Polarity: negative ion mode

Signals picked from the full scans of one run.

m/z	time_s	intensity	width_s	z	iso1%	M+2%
174.881	1078	7.8e1	4	-	-	-
335.805	1078	4.2e1	5	-	-	-
347.794	1078	3.8e1	5	-	-	-
418.802	1078	3.3e1	4	-	-	-
659.632	1078	3.1e1	4	-	-	-
480.727	1078	4.8e1	10	-	-	-
523.716	1078	4.5e1	13	-	-	-
862.529	1078	3.4e1	5	-	-	-
786.568	1078	3.3e1	3	-	-	-
605.671	1078	3.2e1	6	-	-	-
860.517	1078	3.0e1	6	-	-	-
101.944	1078	2.2e1	11	-	-	-
186.882	1078	2.0e1	6	-	-	-
804.572	1079	4.6e1	5	-	-	-
261.876	1079	3.9e1	4	-	-	-
732.625	1079	3.6e1	3	-	-	-
451.788	1079	3.6e1	3	-	-	-
717.647	1079	3.5e1	9	-	-	-
130.892	1079	2.9e1	7	-	-	-
659.646	1079	2.6e1	9	-	-	-
346.795	1079	2.6e1	4	-	-	-
506.730	1079	2.6e1	4	-	-	-
934.502	1079	2.1e1	6	-	-	-
607.645	1079	2.1e1	4	-	-	-
215.874	1079	2.0e1	7	-	-	-
435.726	1079	4.8e1	15	-	-	-
669.637	1079	4.1e1	6	-	-	-
609.646	1079	3.9e1	4	-	-	-
363.802	1079	3.6e1	8	-	-	-
171.879	1079	2.2e1	14	-	-	-
144.942	1079	1.7e1	4	-	-	-
336.862	1080	8.0e1	7	-	-	-
554.719	1080	5.7e1	8	-	-	-
718.631	1080	4.8e1	3	-	-	-
290.805	1080	4.6e1	9	-	-	-
319.799	1080	3.2e1	6	-	-	-
172.875	1080	3.1e1	5	-	-	-
305.873	1080	2.6e1	5	-	-	-
876.527	1080	2.1e1	3	-	-	-
318.803	1080	1.7e1	5	-	-	-
207.841	1080	1.1e1	4	-	-	-
671.647	1080	8.0e1	12	-	-	-
408.784	1080	5.9e1	12	-	-	-
576.656	1080	3.3e1	3	-	-	-
376.794	1080	2.8e1	4	-	-	-
455.786	1080	2.4e1	8	-	-	-
377.798	1081	3.1e1	5	-	-	-
556.702	1081	2.9e1	3	-	-	-
493.742	1081	2.7e1	4	-	-	-
425.786	1081	2.3e1	4	-	-	-
522.717	1081	2.2e1	5	-	-	-
188.937	1081	2.1e1	4	-	-	-
338.862	1081	1.9e1	8	-	-	-
331.802	1081	1.6e1	6	-	-	-
162.988	1081	1.0e1	5	-	-	-
525.724	1081	7.7e1	7	-	-	-
379.796	1081	5.8e1	6	-	-	-
726.595	1081	4.2e1	3	-	-	-
421.799	1081	3.6e1	4	-	-	-
639.646	1081	2.9e1	9	-	-	-
758.589	1081	2.8e1	5	-	-	-
512.725	1081	2.6e1	4	-	-	-
190.874	1081	2.4e1	3	-	-	-
117.937	1081	1.9e1	8	-	-	-
364.803	1082	7.2e1	6	-	-	-
687.649	1082	5.8e1	3	-	-	-
350.848	1082	3.4e1	3	-	-	-
116.932	1082	2.9e1	8	-	-	-
303.869	1082	2.3e1	3	-	-	-
260.864	1082	2.2e1	4	-	-	-
847.533	1082	1.9e1	3	-	-	-
332.805	1082	3.4e1	11	-	-	-
130.895	1082	2.4e1	4	-	-	-
574.706	1082	2.0e1	3	-	-	-
694.592	1082	1.5e1	5	-	-	-
718.620	1083	3.5e1	3	-	-	-
538.720	1083	2.6e1	9	-	-	-
817.576	1083	2.4e1	5	-	-	-
380.798	1083	1.9e1	4	-	-	-
623.636	1083	1.8e1	4	-	-	-
406.793	1083	1.7e1	5	-	-	-
715.637	1083	1.4e1	6	-	-	-
103.954	1083	1.1e1	9	-	-	-
334.794	1083	7.9e1	10	-	-	-
525.716	1083	6.4e1	7	-	-	-
482.794	1083	2.7e1	4	-	-	-
534.709	1083	2.0e1	5	-	-	-
336.801	1084	3.4e1	5	-	-	-
640.659	1084	3.3e1	7	-	-	-
790.581	1084	2.6e1	4	-	-	-
230.872	1084	1.5e1	3	-	-	-
668.649	1084	1.3e1	5	-	-	-
206.975	1084	1.2e1	3	-	-	-
178.986	1084	9.1e0	5	-	-	-
137.012	1084	4.1e1	15	-	-	-
872.512	1084	2.4e1	4	-	-	-
710.603	1084	2.1e1	5	-	-	-
905.517	1084	1.9e1	4	-	-	-
791.563	1084	8.1e0	7	-	-	-
568.717	1085	4.0e1	4	-	-	-
